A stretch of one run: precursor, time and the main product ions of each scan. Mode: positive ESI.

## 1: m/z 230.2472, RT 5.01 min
95.0861 [16.32] 104.0441 [5.04] 119.0891 [13.06] 139.1303 [16.61] 151.0249 [14.54] 153.0224 [15.14] 154.0877 [13.35] 155.0941 [18.99] 156.9718 [11.57] 163.9675 [10.68] 168.0471 [16.61] 178.9963 [17.50] 185.0943 [11.57] 188.0246 [14.54] 194.0819 [17.21] 197.0431 [13.65] 198.1370 [19.89] 198.8941 [6.53] 199.0906 [4.45] 200.1338 [4.75] 204.1148 [18.10] 207.0940 [10.39] 208.1034 [23.14] 215.1034 [12.46] 222.1035 [14.54] 230.2496 [100.00]

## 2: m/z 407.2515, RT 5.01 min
95.0531 [26.73] 117.0886 [30.62] 121.1022 [39.53] 139.0529 [21.31] 153.0888 [21.31] 157.0840 [28.30] 171.1208 [22.49] 174.0964 [21.31] 191.0798 [22.86] 215.1705 [24.04] 239.1559 [28.30] 243.1551 [26.37] 246.8809 [22.86] 259.1630 [24.41] 267.1533 [27.51] 269.0988 [21.70] 290.1173 [25.20] 297.1321 [22.09] 310.1045 [24.41] 316.6787 [22.09] 339.1566 [23.65] 339.2217 [25.98] 345.2274 [22.86] 347.6649 [24.41] 383.1451 [23.25] 405.2225 [24.04] 405.2280 [22.49] 407.2509 [100.00]

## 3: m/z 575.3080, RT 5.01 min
117.0929 [33.33] 125.0988 [32.30] 137.0675 [29.22] 151.1120 [30.76] 171.1052 [29.74] 199.1330 [30.25] 215.1909 [29.22] 227.1238 [60.50] 249.1525 [29.22] 279.1684 [31.79] 280.1169 [29.74] 299.2010 [31.27] 362.1893 [30.25] 367.2493 [34.86] 371.2176 [29.22] 387.2053 [100.00] 399.2636 [31.79] 414.2587 [33.84] 415.2289 [38.96] 445.1454 [30.25] 539.2744 [59.47] 557.3048 [83.59] 557.3777 [36.91] 573.1829 [32.30] 573.2991 [72.80] 573.3381 [37.43] 573.3688 [47.17] 575.3165 [100.00]

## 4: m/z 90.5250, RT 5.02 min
79.0165 [50.73] 82.0207 [34.13] 88.0227 [100.00] 89.0243 [27.95]

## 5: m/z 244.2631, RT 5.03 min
83.0822 [8.67] 117.0672 [10.69] 125.1368 [6.65] 130.0894 [2.31] 133.1042 [7.66] 137.0886 [8.81] 151.1180 [6.07] 158.9555 [5.35] 158.9756 [8.24] 163.1455 [6.65] 179.1057 [9.11] 183.0720 [9.54] 190.1649 [7.95] 198.2240 [4.91] 200.0636 [7.66] 202.1012 [3.76] 223.0687 [4.91] 225.1841 [4.62] 226.2575 [5.49] 227.1982 [6.50] 227.2585 [4.34] 233.0433 [6.50] 244.2629 [100.00]

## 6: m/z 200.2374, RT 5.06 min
89.0562 [10.83] 91.0563 [13.37] 108.1005 [11.52] 114.9729 [8.53] 142.9333 [14.75] 155.0108 [8.53] 156.1080 [7.37] 157.8660 [9.45] 157.9960 [11.75] 158.0811 [9.22] 163.1608 [9.91] 181.1196 [3.00] 184.1319 [11.29] 200.2352 [100.00]

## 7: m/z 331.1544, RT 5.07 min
115.0397 [4.12] 116.0413 [4.17] 133.0991 [5.51] 141.1236 [3.45] 143.1046 [3.06] 147.1178 [3.28] 148.9889 [100.00] 149.0132 [3.50] 149.9905 [3.84] 150.9797 [5.17] 151.1077 [3.56] 163.1507 [3.45] 166.9995 [5.62] 181.1557 [5.12] 182.1576 [3.23] 199.2256 [3.45] 217.1781 [5.28] 268.2672 [3.73] 270.2005 [4.00] 272.1734 [3.39] 275.1512 [3.11] 277.2102 [5.73] 286.0271 [3.45] 292.1279 [3.11] 300.1521 [4.67] 313.1403 [4.12] 313.2034 [9.62] 331.1559 [57.03]

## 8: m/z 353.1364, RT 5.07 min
95.0843 [4.68] 101.8694 [3.16] 103.0357 [3.10] 123.1168 [3.16] 133.1053 [3.92] 150.0971 [3.41] 151.1142 [3.16] 152.9565 [4.05] 183.1759 [5.76] 204.9974 [2.97] 224.1520 [3.67] 225.1124 [4.55] 227.8980 [3.23] 237.1138 [3.92] 238.1232 [4.55] 252.0899 [3.48] 262.1450 [3.86] 271.1303 [3.80] 273.2449 [3.80] 277.2732 [4.05] 289.1760 [3.23] 302.0930 [3.16] 307.1261 [3.29] 331.3046 [3.60] 332.1709 [3.67] 336.2458 [3.23] 351.2078 [14.67] 353.1381 [100.00]

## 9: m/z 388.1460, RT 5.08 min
129.0559 [6.43] 160.0993 [7.36] 162.0720 [6.31] 169.0912 [6.54] 218.0794 [8.06] 227.1985 [6.66] 236.1158 [7.71] 239.1278 [36.57] 246.1094 [7.24] 257.1408 [21.03] 275.1528 [26.88] 286.1449 [7.95] 325.2288 [6.66] 347.1180 [24.06] 356.1277 [7.59] 356.1404 [9.00] 358.1295 [6.54] 364.1695 [7.59] 365.1321 [100.00] 366.1364 [22.19] 367.1156 [20.56] 367.1393 [9.23] 368.7144 [8.41] 371.1911 [7.13] 373.2338 [6.43] 374.6501 [7.95] 383.1416 [15.31] 384.1475 [6.66]

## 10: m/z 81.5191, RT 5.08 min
79.0169 [100.00] 79.5169 [17.37]

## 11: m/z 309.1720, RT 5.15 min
83.0837 [11.60] 89.0843 [11.40] 95.0842 [25.73] 97.1045 [11.82] 99.1147 [12.87] 109.1000 [47.90] 109.1230 [12.02] 113.1300 [23.00] 123.1234 [10.55] 127.0722 [10.76] 141.0549 [12.24] 151.1057 [10.55] 164.1154 [14.77] 165.1619 [11.18] 181.1195 [10.97] 183.1743 [100.00] 184.1759 [23.63] 195.0897 [13.93] 199.1469 [12.66] 209.1902 [11.40] 249.1125 [10.76] 263.1415 [15.82] 263.1674 [11.82] 264.9428 [11.60] 287.1792 [14.14] 293.2071 [13.93] 307.1469 [11.60] 307.1922 [22.79]

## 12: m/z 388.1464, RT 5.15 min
109.1064 [8.58] 170.1149 [8.72] 174.0755 [8.44] 189.1179 [8.16] 198.1371 [8.86] 239.1327 [48.54] 254.2474 [9.00] 257.1420 [57.37] 258.1464 [8.16] 259.1760 [16.46] 268.2655 [20.68] 272.0683 [8.44] 275.1530 [41.63] 276.1674 [8.01] 277.1339 [7.73] 314.0952 [8.44] 342.2352 [8.44] 347.1188 [28.27] 348.1132 [10.97] 358.1594 [9.56] 365.1321 [100.00] 366.1345 [12.51] 366.2154 [10.13] 367.1428 [8.16] 374.1608 [8.16] 383.1378 [38.26] 384.1446 [28.42] 385.1151 [9.28]

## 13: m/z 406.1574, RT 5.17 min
115.0411 [30.52] 121.0392 [40.11] 131.0013 [30.52] 162.0745 [33.89] 175.1037 [36.72] 178.2038 [31.08] 184.9293 [32.76] 208.1351 [29.37] 208.9628 [33.33] 213.1378 [30.52] 239.1317 [39.55] 250.1471 [46.90] 258.1389 [39.55] 270.9893 [32.76] 275.1467 [100.00] 285.1525 [33.33] 293.1321 [31.08] 309.3447 [36.16] 324.1600 [37.28] 347.1223 [44.63] 359.2525 [36.16] 365.1281 [61.04] 366.1238 [28.81] 383.1431 [28.81] 389.2406 [84.77] 390.2503 [33.33] 391.2162 [35.60] 401.1103 [54.79]

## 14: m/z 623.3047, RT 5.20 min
98.0313 [6.05] 188.1038 [7.79] 191.1045 [6.98] 209.0801 [13.64] 225.9222 [6.15] 227.0783 [6.15] 247.9390 [6.77] 283.0826 [6.15] 312.1335 [10.77] 316.1194 [7.18] 323.1556 [7.49] 333.2062 [7.18] 336.2163 [6.77] 351.0872 [6.46] 353.1402 [8.82] 354.1386 [18.05] 369.6701 [8.11] 379.1470 [7.59] 426.1136 [6.87] 435.2041 [11.18] 437.2164 [19.18] 604.2981 [8.20] 620.3746 [10.97] 621.3185 [7.69] 621.3629 [12.30] 621.3777 [15.59] 621.3912 [9.84] 623.3002 [100.00]

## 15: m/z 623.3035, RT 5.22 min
149.1037 [7.26] 191.1017 [7.53] 214.1150 [7.39] 215.1588 [7.93] 265.1111 [7.26] 268.2734 [9.14] 277.1715 [9.00] 284.8163 [9.00] 290.9382 [7.53] 291.1419 [8.06] 323.1572 [7.79] 333.1905 [7.66] 337.2292 [7.79] 353.1368 [21.11] 354.1333 [9.41] 355.1655 [9.55] 365.2294 [7.66] 426.2203 [8.60] 436.1966 [7.39] 437.2094 [17.60] 454.2061 [8.47] 480.2209 [7.66] 484.2460 [8.06] 504.9724 [9.00] 581.3403 [11.96] 620.3274 [9.68] 621.3131 [16.13] 623.3022 [100.00]

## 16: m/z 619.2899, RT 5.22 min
111.0817 [23.54] 125.1010 [23.54] 126.0967 [22.79] 146.0863 [23.90] 183.1350 [23.54] 183.1780 [39.70] 229.0860 [22.42] 235.1593 [21.69] 247.1718 [27.56] 311.1288 [73.14] 331.9456 [33.81] 332.2140 [23.16] 353.1352 [100.00] 354.1408 [35.30] 355.1346 [27.93] 379.2516 [23.90] 396.1241 [23.54] 437.2173 [25.00] 443.2159 [22.79] 455.3224 [23.54] 457.2013 [20.96] 489.2779 [25.37] 489.7402 [26.46] 504.3241 [20.96] 565.2911 [22.06] 605.3355 [29.05] 615.8792 [22.42] 617.3530 [26.10]

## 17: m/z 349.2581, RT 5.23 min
81.0305 [7.05] 85.0280 [77.05] 85.0455 [18.59] 86.0284 [7.82] 91.0381 [6.92] 97.0257 [26.54] 99.0409 [26.15] 109.0264 [14.23] 127.0382 [53.61] 138.9144 [6.79] 145.0486 [100.00] 146.0547 [23.21] 151.0762 [8.20] 161.1029 [7.05] 163.0622 [34.23] 171.1000 [7.18] 183.1703 [15.64] 199.1607 [6.92] 205.1225 [7.56] 217.0722 [8.97] 224.9539 [8.84] 232.1324 [6.79] 266.2237 [7.82] 271.1398 [10.89] 295.8778 [8.20] 311.1258 [17.18] 341.2158 [8.07] 347.2752 [13.33]

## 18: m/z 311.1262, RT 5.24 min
93.0689 [5.62] 99.0407 [5.26] 111.0754 [5.03] 113.1321 [5.85] 123.1166 [5.97] 135.1149 [7.02] 142.9398 [9.36] 143.9389 [5.50] 149.0989 [5.73] 160.9489 [5.50] 175.1088 [7.48] 178.9962 [5.38] 179.1427 [5.50] 183.1745 [6.43] 195.1035 [5.15] 195.1424 [7.02] 221.0458 [5.85] 231.0330 [8.18] 236.1614 [6.67] 249.1814 [4.56] 277.2363 [7.84] 279.0353 [6.43] 291.0570 [5.85] 291.1979 [5.26] 295.2170 [5.38] 308.1659 [7.60] 309.2047 [6.78] 311.1271 [100.00]

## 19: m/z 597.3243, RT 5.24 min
125.0926 [6.40] 136.0651 [4.67] 142.9389 [4.89] 151.0689 [4.59] 153.0937 [6.02] 157.1264 [4.51] 184.0722 [4.44] 193.0822 [4.74] 199.1692 [4.82] 200.0408 [5.49] 211.0917 [5.34] 265.1305 [4.51] 269.2718 [4.51] 311.1253 [17.24] 312.1284 [6.32] 334.1611 [5.04] 364.2791 [4.74] 371.2443 [6.17] 409.2218 [15.27] 410.2218 [7.45] 422.1746 [4.82] 437.2041 [4.59] 438.2240 [7.37] 443.2764 [5.64] 462.2194 [4.59] 580.3696 [4.59] 595.3402 [11.96] 597.3218 [100.00]

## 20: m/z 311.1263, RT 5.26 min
75.9547 [7.56] 85.0308 [6.90] 85.0565 [7.43] 99.1101 [5.44] 109.1001 [6.10] 133.0616 [6.10] 142.9370 [55.96] 144.9340 [5.57] 157.1015 [8.89] 159.1537 [7.43] 166.1613 [5.44] 189.1397 [8.09] 207.1399 [6.10] 211.1000 [8.22] 221.0755 [5.97] 224.0862 [7.43] 237.0799 [6.90] 277.1668 [7.43] 279.0686 [5.70] 280.1868 [7.82] 291.1861 [8.09] 292.0426 [7.82] 292.1989 [6.10] 293.2239 [7.82] 295.1902 [5.57] 295.2210 [8.09] 309.2089 [6.63] 311.1266 [100.00]

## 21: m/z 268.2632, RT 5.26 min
95.0822 [5.33] 107.0888 [4.95] 109.0959 [7.99] 111.0860 [5.14] 126.1003 [4.95] 133.1006 [4.76] 149.0962 [5.14] 154.0334 [5.33] 160.0513 [5.04] 173.1366 [4.28] 189.1616 [5.23] 193.1237 [5.42] 205.1967 [4.76] 209.0433 [3.81] 223.1547 [5.42] 227.0303 [6.66] 229.2156 [3.42] 236.1431 [3.33] 246.0904 [5.61] 247.0780 [0.86] 259.1374 [4.28] 268.2647 [100.00]

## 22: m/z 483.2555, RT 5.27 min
152.1152 [12.20] 156.1152 [12.60] 183.1041 [15.20] 194.1373 [10.00] 211.0907 [10.20] 221.0873 [11.00] 233.2223 [11.20] 239.1279 [21.80] 249.1375 [14.40] 253.0448 [10.00] 255.2149 [11.20] 267.1197 [13.20] 268.2246 [12.60] 269.2654 [10.60] 295.1458 [10.60] 297.2042 [10.00] 339.1786 [14.00] 382.1757 [10.40] 421.2552 [21.40] 439.2237 [12.00] 447.2306 [11.40] 462.7117 [12.81] 466.2761 [10.80] 467.3123 [10.20] 468.2904 [11.40] 469.2676 [12.81] 481.2729 [29.00] 483.2565 [100.00]

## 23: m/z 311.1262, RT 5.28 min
83.0894 [6.68] 85.0988 [4.25] 93.0651 [3.73] 95.0823 [4.43] 97.0995 [4.51] 101.0574 [5.29] 109.1001 [4.17] 116.1173 [4.77] 135.1197 [5.12] 137.0559 [4.08] 142.9389 [12.94] 144.9398 [4.69] 153.0520 [3.91] 157.1041 [4.43] 183.1752 [8.59] 209.0491 [4.17] 219.1681 [5.12] 225.0466 [4.95] 239.0914 [4.60] 251.1490 [4.60] 257.1901 [3.73] 271.1335 [5.38] 272.2193 [4.77] 275.1760 [4.34] 291.1353 [4.43] 293.1321 [3.99] 309.2056 [7.03] 311.1251 [100.00]

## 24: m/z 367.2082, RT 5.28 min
81.0328 [27.61] 104.0077 [32.57] 109.1001 [28.52] 129.1038 [26.71] 139.1093 [26.71] 153.0914 [24.89] 157.0741 [31.23] 197.9886 [22.62] 211.1005 [92.29] 215.1064 [23.99] 221.0844 [28.52] 253.1495 [29.42] 259.0446 [23.99] 268.2601 [22.62] 269.2524 [23.99] 271.0712 [23.07] 283.0559 [30.32] 285.1525 [24.89] 291.1931 [43.43] 309.2466 [29.86] 317.1997 [25.78] 325.6523 [38.92] 337.7143 [29.86] 347.2143 [31.67] 349.2812 [28.52] 365.1078 [26.25] 365.2200 [40.72] 367.2066 [100.00]

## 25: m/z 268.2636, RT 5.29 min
87.0412 [16.32] 91.0562 [14.28] 135.0826 [16.32] 141.0171 [4.42] 151.1106 [7.82] 157.8883 [14.62] 160.9085 [14.97] 173.1210 [15.31] 189.1124 [13.94] 191.1459 [19.38] 195.1036 [14.28] 209.0722 [17.69] 223.1250 [11.90] 224.2055 [15.65] 227.9430 [21.42] 231.1210 [12.93] 233.2255 [12.59] 236.0851 [10.55] 236.9176 [7.82] 238.2459 [17.69] 245.0863 [16.66] 246.9999 [5.10] 247.0937 [15.65] 247.2439 [13.94] 249.1408 [10.55] 251.2026 [15.31] 263.1318 [10.88] 268.2639 [100.00]

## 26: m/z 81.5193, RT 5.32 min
79.0161 [100.00] 79.3694 [7.01] 79.5202 [47.85]

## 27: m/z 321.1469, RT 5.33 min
75.1073 [12.52] 93.0690 [13.26] 97.1016 [29.15] 105.0292 [13.01] 107.0849 [14.94] 125.0970 [47.95] 135.0851 [13.01] 143.1047 [17.59] 153.0967 [28.91] 163.1456 [13.26] 165.0274 [13.26] 171.1022 [13.26] 189.1176 [36.87] 191.1819 [13.26] 193.1213 [13.01] 209.0488 [30.37] 217.0756 [12.52] 227.0600 [24.10] 227.1267 [19.52] 233.0739 [15.42] 236.0959 [13.98] 237.1017 [14.45] 243.0376 [22.66] 245.0713 [47.71] 246.0755 [18.31] 263.0826 [65.53] 299.1533 [13.01] 321.1470 [100.00]

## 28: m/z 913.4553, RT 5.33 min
109.0961 [10.41] 205.0887 [11.64] 228.1280 [19.40] 268.2683 [11.82] 269.2756 [13.57] 325.1285 [11.46] 353.1294 [10.41] 409.1673 [11.46] 433.2264 [15.17] 437.2112 [29.44] 457.1725 [12.52] 459.1898 [17.81] 483.2533 [12.17] 508.2614 [11.29] 625.3163 [100.00] 625.4633 [13.76] 626.3260 [31.23] 629.4377 [11.64] 641.2838 [14.64] 644.3004 [11.29] 647.2916 [45.14] 648.3064 [15.87] 649.3080 [12.17] 651.3022 [13.40] 853.4659 [11.46] 909.4639 [15.70] 909.5579 [11.29] 913.4626 [41.46]

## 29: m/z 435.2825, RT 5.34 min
93.0789 [7.20] 107.0849 [9.16] 121.0385 [25.27] 127.0723 [8.54] 138.0949 [7.45] 139.0461 [7.32] 167.1456 [8.06] 176.0585 [8.06] 201.1434 [7.20] 223.0778 [6.96] 233.0040 [7.57] 249.1097 [6.96] 257.1585 [8.91] 258.1584 [6.96] 305.1032 [9.89] 323.1227 [12.94] 326.8605 [7.57] 341.1295 [11.35] 351.1512 [7.81] 359.1436 [8.18] 364.1516 [9.40] 373.1371 [7.32] 391.1408 [8.42] 392.1896 [7.08] 404.8351 [8.54] 417.2748 [25.51] 418.2737 [18.80] 435.2867 [100.00]

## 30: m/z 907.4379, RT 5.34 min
213.0712 [8.87] 224.0300 [8.87] 227.0584 [16.26] 227.1270 [27.10] 229.0564 [11.00] 245.0679 [20.36] 263.0825 [11.49] 285.1931 [11.66] 311.1208 [15.93] 320.1916 [10.35] 324.1353 [10.84] 353.1281 [18.40] 398.1516 [9.69] 416.1817 [9.03] 453.1826 [30.86] 471.1882 [17.57] 494.3058 [10.51] 519.3315 [9.03] 561.3223 [15.11] 562.9902 [11.33] 614.2665 [9.85] 641.2856 [100.00] 642.2890 [51.71] 643.2905 [16.09] 828.8144 [8.87] 903.5256 [12.98] 905.4710 [9.69] 907.4449 [10.84]

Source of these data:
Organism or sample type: Homo sapiens
Instrument: maXis
Study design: Molecular traces left on hands and phones were sampled from volunteers, repeated 4 months after a first collection. The study asks how stable personal skin and lifestyle chemistry is on hands and phones over time.
This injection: time: 4 months after first collection (Time2); method: maXis Impact, ESI positive; material: hand skin swab; extract: ethanol-water (1:1)
Title: Trace detection 10 volunteers 4 months later Time2
MassIVE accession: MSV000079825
